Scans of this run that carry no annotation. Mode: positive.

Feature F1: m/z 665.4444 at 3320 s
106.895 6
121.101 5
139.076 4
184.073 100
185.077 11
207.207 4
309.280 18
352.392 11
371.045 6
431.399 4
495.265 7
496.268 18
497.272 20
552.281 9
552.351 6
553.284 16
553.351 7
573.885 5

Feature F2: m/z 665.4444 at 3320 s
184.064 11
371.161 6
459.494 3
524.671 5
552.435 6
553.511 8
580.664 4
581.564 4
605.863 7
606.905 4
607.634 18
608.510 53
609.485 100
629.831 6
630.759 13
646.744 32
647.685 52
648.664 25

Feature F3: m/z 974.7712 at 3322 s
184.073 4
281.248 2
327.076 3
368.388 12
383.140 25
439.203 92
495.265 100
551.328 15

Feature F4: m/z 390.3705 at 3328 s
106.891 1
292.299 13
306.181 1
390.370 100

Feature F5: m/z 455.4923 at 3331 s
187.176 42
203.202 17
218.246 9
245.227 9
273.216 4
325.384 6
367.443 4
371.431 5
396.409 21
399.375 42
400.318 10
408.762 6
420.508 86
423.435 8
427.447 5
437.516 100
438.479 68
439.464 5

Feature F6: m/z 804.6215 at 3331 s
146.981 8
179.982 6
184.073 100
193.037 3
599.503 3
621.484 28
745.477 12
761.448 2

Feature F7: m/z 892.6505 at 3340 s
548.729 8
549.795 10
550.668 11
568.729 7
626.739 11
637.663 20
707.761 55
709.661 15
747.116 15
747.903 34
760.692 25
761.892 49
832.699 7
833.828 7
834.838 27
860.847 17
874.802 100
875.753 31

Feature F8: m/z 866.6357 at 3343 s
478.405 4
479.405 6
480.452 5
505.505 4
506.520 5
609.673 4
610.657 11
611.625 41
681.719 100
725.750 9
735.771 6
749.807 8
768.725 3
791.795 3
808.742 9
834.840 3
848.802 21
849.865 3

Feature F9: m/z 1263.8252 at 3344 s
405.234 31
461.417 23
557.526 29
591.374 43
630.827 33
794.789 24
850.736 25
852.146 31
901.079 36
955.934 100
956.918 95
1048.073 30
1060.988 35
1076.032 39
1077.747 24
1116.950 55
1178.250 36
1245.999 71

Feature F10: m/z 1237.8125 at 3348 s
310.321 67
545.538 77
586.740 100
655.362 64
758.792 53
771.719 63
799.106 62
838.089 88
890.869 68
928.649 79
930.033 67
930.913 91
933.667 74
1018.809 93
1195.062 57
1206.145 85
1209.983 86
1213.523 54

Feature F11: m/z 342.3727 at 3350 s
324.406 100

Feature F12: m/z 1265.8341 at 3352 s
292.209 9
309.322 100
310.303 39
335.376 9
602.579 11
651.375 8
655.523 6
745.820 11
810.840 13
864.207 7
892.787 8
974.052 7
984.687 10
1193.052 6
1204.394 8
1241.362 29
1247.916 17
1249.297 12

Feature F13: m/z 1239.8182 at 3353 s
236.837 28
309.261 58
310.291 40
599.514 32
606.568 41
663.437 39
786.220 33
788.788 27
850.393 28
904.436 40
983.270 26
1034.849 48
1035.704 28
1165.673 36
1181.324 35
1185.983 30
1188.545 25
1222.043 100

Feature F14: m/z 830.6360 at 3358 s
91.054 3
93.070 2
95.086 6
97.101 2
109.101 3
117.070 2
119.086 3
125.000 4
131.086 3
146.982 100
184.073 70
246.088 16
247.092 6
339.290 3
341.305 6
487.219 3
625.517 10
647.500 37

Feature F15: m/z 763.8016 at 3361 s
184.073 83
185.077 12
186.077 4
382.404 100
387.288 2
388.293 3
578.519 4

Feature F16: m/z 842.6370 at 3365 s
184.097 3
227.154 6
255.295 3
283.320 4
575.784 3
576.672 3
587.589 4
655.856 5
656.834 15
657.713 100
701.667 66
744.698 2
782.598 2
783.740 20
784.742 9
810.778 5
824.896 13
826.010 2

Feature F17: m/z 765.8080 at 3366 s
164.008 3
184.073 100
185.076 4
264.271 2
382.401 5
383.409 8
384.408 3
624.505 15
667.468 7

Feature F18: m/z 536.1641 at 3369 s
147.066 3
149.045 50
167.055 15
221.084 11
223.063 10
225.043 4
239.095 6
281.051 58
299.062 100
326.965 5
341.018 8
344.976 21
355.069 3
359.028 17
415.036 47
503.107 3

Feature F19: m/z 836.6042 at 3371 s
184.004 100
184.995 25
186.011 8
227.215 18
255.214 5
283.288 5
311.286 38
565.469 2
649.541 6
651.603 37
652.589 2
653.641 2
678.601 8
694.620 4
738.804 2
777.689 5
818.893 3

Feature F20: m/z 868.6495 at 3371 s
95.086 11
106.891 5
125.000 6
184.073 100
185.075 6
227.200 7
246.089 12
253.235 4
255.230 5
262.083 34
307.262 47
321.035 4
412.375 5
513.418 4
524.638 4
636.418 5
658.148 4
868.657 6

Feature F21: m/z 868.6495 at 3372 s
255.233 13
262.087 29
307.225 88
612.665 14
613.578 49
627.654 21
682.706 15
683.687 100
685.737 15
727.693 49
737.683 9
808.638 28
809.652 64
810.738 78
819.765 22
836.732 11
850.841 47
851.929 29

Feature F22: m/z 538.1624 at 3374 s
149.045 64
151.041 19
167.055 19
221.084 9
223.064 10
281.051 48
282.051 23
283.048 57
299.061 81
300.062 38
301.058 98
346.974 16
359.028 9
361.026 20
415.035 13
416.036 16
417.034 100
505.105 29

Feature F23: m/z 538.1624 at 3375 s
281.055 6
282.061 4
283.066 10
504.246 2
505.185 29
519.969 4
521.150 100

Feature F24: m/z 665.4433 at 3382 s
184.150 5
283.241 3
535.609 4
539.597 2
553.460 4
581.496 6
602.735 2
607.737 11
608.555 23
609.542 100
629.928 6
630.715 8
646.934 20
647.721 35
648.717 8

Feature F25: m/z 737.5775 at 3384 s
125.000 7
184.073 100
185.077 35
186.078 27
187.081 3

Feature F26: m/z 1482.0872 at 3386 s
716.691 8
717.751 12
734.749 62
735.713 86
736.722 72
737.773 11
746.740 50
747.712 100
748.720 86
749.817 24
750.883 10
761.723 16
762.817 10
763.930 7
918.802 5
919.843 7
1423.337 12
1424.345 8

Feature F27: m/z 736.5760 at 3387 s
125.000 2
184.073 100
185.077 25
186.077 10

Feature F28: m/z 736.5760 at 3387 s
184.127 100
185.094 27
186.092 10

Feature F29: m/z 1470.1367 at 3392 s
734.741 89
735.701 100
736.696 28
748.746 13
749.726 16
750.729 5
917.778 5
918.798 8
919.848 2
1410.211 4
1411.262 3

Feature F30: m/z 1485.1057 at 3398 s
589.726 8
717.979 8
718.776 20
719.817 29
732.883 9
736.720 21
750.815 13
760.649 96
761.630 100
762.718 8
766.761 14
768.033 9
768.789 15
769.729 24
918.973 8
934.824 11
1126.472 8
1426.261 9

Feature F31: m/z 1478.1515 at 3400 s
716.702 5
717.844 8
718.721 100
719.745 3
732.727 12
734.720 9
743.735 2
744.716 13
758.705 2
760.703 78
761.726 8
774.821 17
901.866 4
943.801 10
1419.290 7

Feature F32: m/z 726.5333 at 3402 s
361.335 16
362.346 26
363.338 18
364.320 78
365.329 100
366.299 48
585.707 2
601.639 3
667.683 7
707.702 20
708.645 39

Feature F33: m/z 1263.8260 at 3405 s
451.522 22
453.017 27
464.486 46
530.825 15
611.502 32
792.316 15
795.044 24
838.050 36
844.625 37
874.998 17
956.080 18
972.026 49
972.885 100
993.924 22
1041.874 44
1184.021 31
1205.244 33
1246.036 83

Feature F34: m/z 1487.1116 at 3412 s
364.180 17
628.643 25
693.030 15
718.622 48
719.833 58
725.688 15
749.680 16
760.833 26
761.807 69
762.803 100
763.877 40
768.039 22
768.769 39
769.737 19
783.718 19
794.567 17
910.888 33
1455.578 23

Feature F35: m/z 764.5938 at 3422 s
125.000 4
184.073 100
185.077 42
186.077 44
187.081 10

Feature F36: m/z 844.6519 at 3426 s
183.993 13
262.092 4
504.417 5
506.305 3
589.656 4
599.771 3
603.735 10
657.705 5
658.696 8
659.656 30
703.640 100
723.577 4
733.160 3
784.703 17
785.662 41
786.798 47
812.715 3
826.779 16

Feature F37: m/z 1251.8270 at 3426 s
602.522 42
625.194 13
649.332 29
758.935 26
760.770 100
761.926 39
762.787 31
778.690 18
782.738 55
788.894 14
923.935 14
961.000 26
970.026 34
980.268 54
1065.020 30
1110.062 24
1118.567 19
1234.216 63

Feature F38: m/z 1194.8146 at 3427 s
563.313 18
619.386 22
675.482 39
729.277 63
731.523 59
784.286 10
785.385 95
786.331 4
787.567 10
839.987 4
841.346 100
842.297 4
843.646 10
896.294 6
897.436 52
899.765 11
953.029 6
953.727 14

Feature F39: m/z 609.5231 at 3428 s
279.280 49
281.194 8
285.217 5
296.368 6
305.287 14
355.100 100
371.162 7
517.498 6
535.707 5
553.453 22
590.806 31
591.717 56
592.650 7

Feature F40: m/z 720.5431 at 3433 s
125.000 2
184.073 100
185.077 11
186.078 4
579.524 17

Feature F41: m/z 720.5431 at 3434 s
184.082 41
185.050 5
577.712 13
578.661 17
579.643 100

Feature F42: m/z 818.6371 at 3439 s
184.099 100
255.294 7
309.318 3
504.488 2
552.603 6
563.779 4
631.983 3
632.888 3
633.814 29
677.741 95
758.911 2
759.669 19
760.711 41
800.712 10
801.776 3

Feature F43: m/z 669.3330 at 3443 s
277.333 10
295.312 79
340.074 25
650.924 15
652.295 100

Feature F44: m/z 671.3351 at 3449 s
295.312 41
296.327 18
297.335 18
340.086 7
341.169 5
342.148 14
653.159 20
654.330 100

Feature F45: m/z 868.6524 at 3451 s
95.086 6
158.119 7
184.073 100
227.201 8
242.075 7
246.089 80
266.063 6
334.362 7
384.363 8
451.766 6
482.339 12
504.347 20
577.505 9
597.346 6
683.596 15
685.411 18
723.551 6
772.789 6

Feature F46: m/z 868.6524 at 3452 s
246.133 7
482.445 8
504.487 11
506.445 4
507.606 4
612.630 7
613.699 21
683.744 100
685.647 4
727.709 10
737.848 5
770.867 5
808.775 12
809.580 7
810.802 16
836.831 7
850.861 29
851.942 5

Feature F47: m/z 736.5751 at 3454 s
184.043 100
185.000 31
186.019 13
262.258 3
556.673 6
574.659 3
718.731 3

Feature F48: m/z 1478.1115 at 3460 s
692.771 9
706.793 3
717.791 4
718.699 80
732.815 12
734.585 12
740.733 4
744.811 4
748.707 5
759.873 6
760.682 100
761.550 4
762.576 3
774.863 12
786.695 12
800.816 4
943.920 7
1460.979 3

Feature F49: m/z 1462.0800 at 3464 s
577.646 70
603.654 100
604.659 2
717.947 4
718.691 41
743.618 3
744.690 73
745.588 2

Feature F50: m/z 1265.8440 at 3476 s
528.214 34
606.859 26
641.415 15
729.620 29
814.577 16
837.708 27
847.960 19
917.551 25
924.719 20
958.049 68
959.018 100
959.836 37
977.917 26
1062.760 25
1149.085 33
1201.905 40
1206.221 52
1234.206 25

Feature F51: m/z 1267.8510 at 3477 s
383.293 14
565.458 50
578.843 13
631.445 22
633.021 16
683.025 20
760.781 17
779.794 21
796.919 15
959.594 33
976.979 27
1076.046 16
1126.065 33
1135.355 30
1206.009 13
1233.072 21
1235.960 39
1250.557 100

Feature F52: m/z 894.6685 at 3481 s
507.480 14
508.531 11
605.692 9
638.677 17
639.720 63
709.810 66
711.632 29
749.758 16
753.796 25
762.799 45
763.794 100
773.658 12
777.848 10
835.594 27
836.828 44
862.786 10
876.823 71
877.896 11

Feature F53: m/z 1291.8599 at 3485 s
602.614 7
628.852 4
683.600 3
831.603 3
835.064 4
926.961 5
927.734 3
997.102 8
997.986 16
999.099 38
1000.026 58
1000.940 100
1089.032 4
1108.249 4
1230.347 3
1247.317 5
1248.202 3
1274.053 8

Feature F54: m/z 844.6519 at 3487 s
184.054 11
307.364 4
506.580 5
547.691 3
589.745 15
658.703 5
659.710 100
660.311 4
703.774 32
732.821 3
784.810 4
785.791 20
786.778 76
809.956 3
810.886 3
815.697 4
826.825 15
827.831 5

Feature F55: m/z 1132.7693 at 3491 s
263.087 27
309.354 100
506.479 48
556.596 33
571.605 37
736.922 23
823.885 25
842.366 34
1021.056 60
1056.821 27
1073.105 25
1086.481 23
1087.130 29
1096.912 38
1101.135 44
1115.200 89
1116.096 26
1124.180 24

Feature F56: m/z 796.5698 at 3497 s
184.080 26
185.038 2
264.309 6
265.290 6
613.646 6
614.755 3
615.762 15
616.769 11
617.787 2
633.783 4
634.753 3
653.720 8
654.758 14
655.697 100
737.619 35

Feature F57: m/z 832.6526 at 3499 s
146.982 17
179.982 2
184.073 100
341.305 2
494.338 3
627.534 8
649.515 58
773.505 23

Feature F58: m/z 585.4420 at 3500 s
296.331 87
297.334 17
299.318 23
408.456 19
454.462 43
468.478 58
469.481 17
473.318 100
482.493 64
483.496 19
496.509 53
497.512 17
510.525 35
524.540 22
529.380 60
566.588 35
567.591 15
585.442 26

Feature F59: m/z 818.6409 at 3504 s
184.040 79
184.819 2
508.473 3
550.496 13
633.682 100
676.631 2
677.748 33
759.640 22
760.751 7
775.606 11
800.862 10
801.872 2

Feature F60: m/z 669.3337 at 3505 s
277.296 7
295.301 73
340.042 23
452.504 3
482.570 2
552.753 3
613.614 8
650.739 27
652.236 100
653.058 2

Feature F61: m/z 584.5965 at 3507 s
228.260 2
270.335 3
299.360 8
328.377 2
440.540 9
478.661 3
494.748 2
506.689 2
522.703 3
524.654 12
528.591 3
529.532 4
538.695 7
548.697 4
550.712 3
566.695 100
567.660 5

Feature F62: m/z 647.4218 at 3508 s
423.172 6
479.233 31
535.296 86
591.359 100
647.422 56

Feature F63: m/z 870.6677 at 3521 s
95.086 5
109.101 3
121.101 4
146.982 5
184.073 100
246.089 16
266.080 4
307.263 31
309.278 55
458.199 2
642.241 2
685.605 4
687.529 8

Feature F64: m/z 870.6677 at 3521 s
184.206 6
307.305 14
309.311 31
482.545 5
615.814 9
683.758 5
684.856 7
685.753 100
686.412 6
687.635 5
729.702 41
758.817 5
811.021 9
811.679 30
812.809 25
838.850 5
852.789 37
853.849 11

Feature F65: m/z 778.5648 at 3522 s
184.021 28
185.013 12
186.037 12
283.244 5
385.329 20
386.317 40
387.342 26
389.359 18
390.319 46
391.372 3
392.368 72
393.364 100
394.331 54
637.640 12
719.119 2
719.738 4
759.712 13
760.708 73

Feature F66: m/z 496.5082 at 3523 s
167.146 7
184.099 5
422.664 13
460.543 6
461.555 100
477.858 5
478.556 48
479.571 36

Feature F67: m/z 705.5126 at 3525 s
95.086 4
125.000 2
184.073 100
185.077 9
267.286 2
314.277 4
315.280 4
339.289 12
340.292 26
341.295 27
342.298 13
365.264 4
366.267 3
535.336 3
591.393 4

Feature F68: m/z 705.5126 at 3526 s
184.082 26
339.362 10
340.347 22
341.405 21
364.349 55
365.349 100
366.340 69
367.366 20
390.379 8
391.359 15
392.380 14
393.369 5
563.746 9
564.703 14
647.686 7
649.712 6
686.767 35
687.722 28

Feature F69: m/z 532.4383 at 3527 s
273.343 2
332.299 2
345.400 4
406.426 8
472.551 3
474.566 8
475.525 2
476.491 4
486.712 2
496.665 3
513.849 8
514.601 51
515.519 100

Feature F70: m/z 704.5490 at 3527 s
95.085 4
97.101 3
109.101 4
121.101 3
125.000 3
135.116 3
184.073 100
185.077 4
266.284 5
267.287 3
313.273 3
314.276 5
339.289 26
340.292 39
341.295 28
364.259 3
365.264 5
366.266 4

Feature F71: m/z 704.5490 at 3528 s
184.032 8
314.244 2
339.299 15
340.309 25
341.304 17
364.294 66
365.281 100
366.269 52
390.283 8
391.279 14
392.293 9
563.612 11
685.629 8
686.635 35

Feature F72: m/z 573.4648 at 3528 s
233.076 28
234.036 9
299.232 8
300.187 7
311.385 6
313.376 8
355.391 5
356.411 6
384.390 9
513.544 5
515.575 17
517.544 17
537.551 5
541.627 5
545.751 5
554.594 26
555.624 100
556.688 15

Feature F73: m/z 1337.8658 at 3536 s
609.685 26
770.914 100
772.886 32
774.865 45
786.941 23
800.552 50
805.857 23
954.208 21
971.703 39
973.204 22
1052.366 22
1117.462 41
1132.484 28
1135.083 44
1159.294 30
1277.853 27
1305.951 33
1320.249 32

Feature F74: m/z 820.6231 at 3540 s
184.058 100
184.888 4
255.223 5
283.286 19
311.326 8
554.400 2
635.758 3
679.700 96
680.346 5
760.713 2
761.702 5

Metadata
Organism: Homo sapiens
Instrument: LTQ Orbitrap Velos
Sample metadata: material: primary lung fibroblasts; method: lipidomics LC-MS/MS, HSST3 column, positive mode; time: 36 h; treatment: mock infection (control)
Dataset: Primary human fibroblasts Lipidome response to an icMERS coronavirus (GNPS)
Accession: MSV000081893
